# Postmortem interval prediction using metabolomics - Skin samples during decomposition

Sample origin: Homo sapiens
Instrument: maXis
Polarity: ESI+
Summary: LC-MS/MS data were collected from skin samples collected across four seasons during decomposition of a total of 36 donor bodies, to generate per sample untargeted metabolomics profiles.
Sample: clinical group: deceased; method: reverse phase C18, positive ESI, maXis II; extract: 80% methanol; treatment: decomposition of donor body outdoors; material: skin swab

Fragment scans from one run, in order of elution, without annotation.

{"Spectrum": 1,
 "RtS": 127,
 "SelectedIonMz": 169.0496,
 "productMz": [79.0455, 93.0323, 109.0435, 109.0674, 111.0280, 111.0425, 120.8710, 125.0577, 141.0464, 151.0408, 152.0838, 169.0521],
 "relInt": [50, 37, 49, 105, 51, 40, 16, 107, 80, 38, 69, 999]}

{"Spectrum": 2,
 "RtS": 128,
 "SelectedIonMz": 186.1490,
 "productMz": [86.0647, 95.0883, 96.0866, 99.0042, 109.1001, 126.1207, 143.0382, 151.0463, 153.0515, 167.1052, 169.0216, 169.0812, 170.1499, 186.1521],
 "relInt": [72, 79, 76, 98, 96, 121, 104, 70, 78, 263, 67, 128, 124, 999]}

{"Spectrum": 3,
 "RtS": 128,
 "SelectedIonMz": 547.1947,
 "productMz": [202.1407, 204.1578, 233.0764, 261.0878, 303.0902, 337.1023, 338.1111, 339.1153, 367.1406, 435.1367],
 "relInt": [37, 214, 162, 42, 31, 999, 139, 35, 32, 31]}

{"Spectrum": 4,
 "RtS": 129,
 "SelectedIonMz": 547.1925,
 "productMz": [202.1468, 204.1584, 233.0800, 337.0185, 337.1047, 338.1013],
 "relInt": [46, 99, 128, 44, 999, 178]}

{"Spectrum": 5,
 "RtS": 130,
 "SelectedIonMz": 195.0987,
 "productMz": [76.0246, 98.1373, 99.0800, 109.0918, 111.0775, 174.1609, 176.0603, 176.0900, 178.0545, 179.0747, 179.1053, 195.0973],
 "relInt": [145, 22, 73, 110, 67, 87, 112, 177, 100, 140, 118, 999]}

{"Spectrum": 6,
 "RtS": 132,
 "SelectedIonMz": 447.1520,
 "productMz": [103.0362, 104.0422, 163.0640, 177.0537, 205.0754, 207.0676, 231.0634, 233.0780, 247.0670, 249.0472, 249.0755, 251.1269, 258.0345, 261.0652],
 "relInt": [357, 357, 485, 469, 713, 871, 717, 597, 518, 377, 999, 759, 402, 539]}

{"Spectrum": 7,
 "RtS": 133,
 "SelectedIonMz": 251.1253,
 "productMz": [108.0262, 134.0947, 175.0770, 181.1143, 194.1623, 195.0677, 208.0911, 217.1157, 224.1791, 227.0650, 231.1373, 234.1470, 247.0885, 251.1242],
 "relInt": [25, 19, 14, 21, 13, 19, 15, 23, 22, 13, 17, 17, 14, 999]}

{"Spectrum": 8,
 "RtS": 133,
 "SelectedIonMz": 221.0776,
 "productMz": [76.0328, 87.0466, 123.0835, 135.0340, 151.0747, 165.0437, 182.0811, 186.8178, 197.0953, 201.8529, 203.1006, 203.1285, 205.0872, 205.1155],
 "relInt": [270, 299, 197, 233, 246, 201, 254, 299, 217, 184, 197, 659, 340, 999]}

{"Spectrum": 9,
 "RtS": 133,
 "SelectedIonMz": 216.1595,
 "productMz": [107.0872, 109.0860, 121.0690, 133.0994, 163.0803, 172.0911, 172.1169, 181.0531, 181.0902, 184.1239, 198.1526, 199.0864, 200.1604, 216.1624],
 "relInt": [111, 117, 127, 106, 101, 170, 192, 122, 484, 100, 128, 301, 197, 999]}

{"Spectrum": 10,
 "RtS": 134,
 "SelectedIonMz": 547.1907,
 "productMz": [232.0786, 232.1439, 232.1597, 233.0739, 262.1615, 271.1273, 279.1132, 336.9510, 336.9915, 337.0190, 337.1031, 338.1130, 341.0627, 365.1334],
 "relInt": [48, 48, 56, 156, 143, 43, 43, 52, 48, 56, 999, 182, 43, 42]}

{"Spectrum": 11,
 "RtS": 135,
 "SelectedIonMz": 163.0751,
 "productMz": [105.0356, 105.0529, 114.9896, 145.0689, 146.0661, 163.0778],
 "relInt": [308, 91, 27, 60, 54, 999]}

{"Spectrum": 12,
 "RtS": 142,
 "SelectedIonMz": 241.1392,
 "productMz": [106.0426, 126.0598, 136.0929, 151.0819, 163.0716, 164.0759, 165.0239, 182.1563, 194.1174, 197.0243, 207.1277, 222.1169, 223.0846, 225.0640],
 "relInt": [422, 393, 341, 335, 999, 393, 341, 479, 404, 335, 335, 358, 583, 398]}

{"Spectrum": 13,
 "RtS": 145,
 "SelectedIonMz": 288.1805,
 "productMz": [151.1088, 172.1375, 181.0842, 198.1432, 208.1113, 210.1568, 215.0657, 223.1293, 224.1669, 228.1606, 246.1982, 252.1180, 252.1633, 271.1062],
 "relInt": [511, 610, 633, 626, 519, 549, 687, 999, 732, 687, 511, 717, 854, 595]}

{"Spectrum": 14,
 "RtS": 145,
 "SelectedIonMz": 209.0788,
 "productMz": [90.0550, 91.0302, 91.0539, 105.0366, 120.0786, 123.0861, 148.0773, 149.0621, 167.0711, 187.0405, 190.0430, 190.0868, 191.0897, 209.0773],
 "relInt": [86, 15, 77, 13, 12, 10, 14, 113, 14, 14, 14, 305, 53, 999]}

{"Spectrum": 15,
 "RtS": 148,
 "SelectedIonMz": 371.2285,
 "productMz": [89.0664, 133.0871, 159.1188, 177.0914, 177.1109, 207.0626, 209.1198, 211.0738, 219.0195, 230.1266, 283.1794, 369.1216, 369.1651, 371.2327],
 "relInt": [230, 465, 128, 191, 204, 130, 202, 137, 158, 130, 163, 139, 202, 999]}

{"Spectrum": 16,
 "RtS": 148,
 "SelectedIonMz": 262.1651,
 "productMz": [95.0521, 142.1261, 182.1184, 184.1329, 200.1303, 201.1378, 207.0994, 208.1261, 218.1338, 226.1500, 243.1080, 244.1373, 260.1871, 262.1653],
 "relInt": [30, 48, 34, 44, 56, 63, 74, 31, 49, 36, 36, 30, 33, 999]}

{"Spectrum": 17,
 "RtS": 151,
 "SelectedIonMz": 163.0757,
 "productMz": [94.0634, 105.0084, 105.0318, 145.1355, 163.0734],
 "relInt": [142, 174, 209, 119, 999]}

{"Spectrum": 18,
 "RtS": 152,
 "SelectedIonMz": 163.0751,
 "productMz": [105.0136, 105.0325, 105.0730, 109.0997, 114.1390, 134.0548, 145.1243, 163.0723],
 "relInt": [116, 484, 41, 245, 82, 108, 125, 999]}

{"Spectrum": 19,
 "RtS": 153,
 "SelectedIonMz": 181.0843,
 "productMz": [81.0548, 95.0469, 105.0321, 123.0834, 125.1290, 133.0644, 153.0813, 159.8875, 159.9683, 163.0808, 163.1192, 165.0854, 175.0360, 181.0817],
 "relInt": [141, 129, 166, 139, 119, 121, 151, 143, 163, 134, 302, 131, 136, 999]}

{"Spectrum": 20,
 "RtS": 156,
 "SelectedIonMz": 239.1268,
 "productMz": [105.0348, 135.0460, 163.0771, 164.0804, 179.0353, 192.1274, 194.1739, 205.1244, 220.1044, 220.1357, 221.0545, 221.1117, 225.1496, 239.1234],
 "relInt": [254, 86, 999, 125, 93, 139, 85, 162, 153, 311, 159, 136, 120, 828]}

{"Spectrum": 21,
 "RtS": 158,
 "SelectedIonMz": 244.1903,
 "productMz": [97.1031, 125.0990, 186.1389, 189.1129, 207.1441, 209.1120, 209.1413, 210.1156, 225.1175, 225.1530, 226.1822, 227.1317, 228.1241, 244.1942],
 "relInt": [95, 98, 113, 136, 179, 151, 112, 99, 114, 91, 133, 104, 472, 999]}

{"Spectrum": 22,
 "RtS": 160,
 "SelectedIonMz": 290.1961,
 "productMz": [102.0555, 105.0376, 128.0741, 174.0743, 212.1658, 228.1589, 230.1733, 234.1609, 255.1422, 272.0932, 272.1751, 274.1503, 288.1806, 290.1968],
 "relInt": [68, 59, 136, 79, 65, 83, 53, 53, 80, 70, 67, 75, 119, 999]}

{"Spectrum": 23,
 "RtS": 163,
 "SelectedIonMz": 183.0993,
 "productMz": [95.0903, 107.0875, 109.1034, 116.0027, 137.0937, 153.0552, 153.0943, 156.1339, 159.9775, 165.0935, 166.1016, 167.0655, 167.1074, 183.0984],
 "relInt": [24, 38, 40, 26, 33, 23, 25, 33, 24, 57, 25, 27, 86, 999]}

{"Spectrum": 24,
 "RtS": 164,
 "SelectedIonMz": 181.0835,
 "productMz": [83.0514, 85.0140, 97.0296, 101.0274, 106.9418, 123.0872, 136.0820, 141.9558, 157.9814, 163.0794, 163.1187, 165.0858, 166.0547, 181.0843],
 "relInt": [51, 37, 45, 39, 32, 49, 35, 41, 37, 34, 86, 40, 34, 999]}

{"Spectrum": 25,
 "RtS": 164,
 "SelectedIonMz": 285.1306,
 "productMz": [189.0825, 223.1785, 224.1626, 233.0728, 241.1976, 251.1778, 252.1578, 267.1289, 269.1519, 269.1892, 283.0978, 283.1461, 283.2057, 285.1306],
 "relInt": [41, 66, 53, 43, 44, 47, 59, 55, 39, 77, 42, 76, 43, 999]}

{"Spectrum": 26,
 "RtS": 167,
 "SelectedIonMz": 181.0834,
 "productMz": [81.0687, 110.0367, 118.0425, 135.1229, 137.0218, 137.0915, 137.1461, 155.0712, 159.9540, 162.0781, 163.0360, 163.0617, 165.0893, 181.0826],
 "relInt": [28, 26, 27, 17, 32, 19, 17, 19, 20, 19, 28, 23, 22, 999]}

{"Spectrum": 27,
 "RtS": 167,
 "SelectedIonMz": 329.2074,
 "productMz": [98.1020, 124.0764, 149.0530, 172.0697, 241.0868, 245.0926, 272.1838, 285.2190, 286.1972, 311.1921, 312.2097, 327.1368, 327.2318, 329.2108],
 "relInt": [416, 199, 297, 213, 185, 326, 195, 312, 185, 292, 187, 255, 239, 999]}

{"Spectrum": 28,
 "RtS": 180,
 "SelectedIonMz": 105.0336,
 "productMz": [81.0376, 105.0348],
 "relInt": [28, 999]}

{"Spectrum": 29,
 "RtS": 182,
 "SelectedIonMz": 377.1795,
 "productMz": [85.0273, 111.0826, 127.0390, 136.0362, 145.0480, 187.0947, 188.1253, 199.0867, 271.0870, 288.2081, 349.1568, 358.2138, 359.1869, 375.2620],
 "relInt": [320, 311, 999, 390, 354, 438, 404, 334, 320, 314, 340, 592, 309, 514]}

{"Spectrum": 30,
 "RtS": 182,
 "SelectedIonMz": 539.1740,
 "productMz": [181.0494, 255.1235, 299.1107, 306.1378, 307.1257, 307.1528, 308.1492, 309.1228, 309.1673, 310.1645, 329.0827, 337.1027, 338.1051, 539.1727],
 "relInt": [68, 93, 66, 63, 146, 117, 81, 73, 79, 62, 153, 151, 73, 999]}
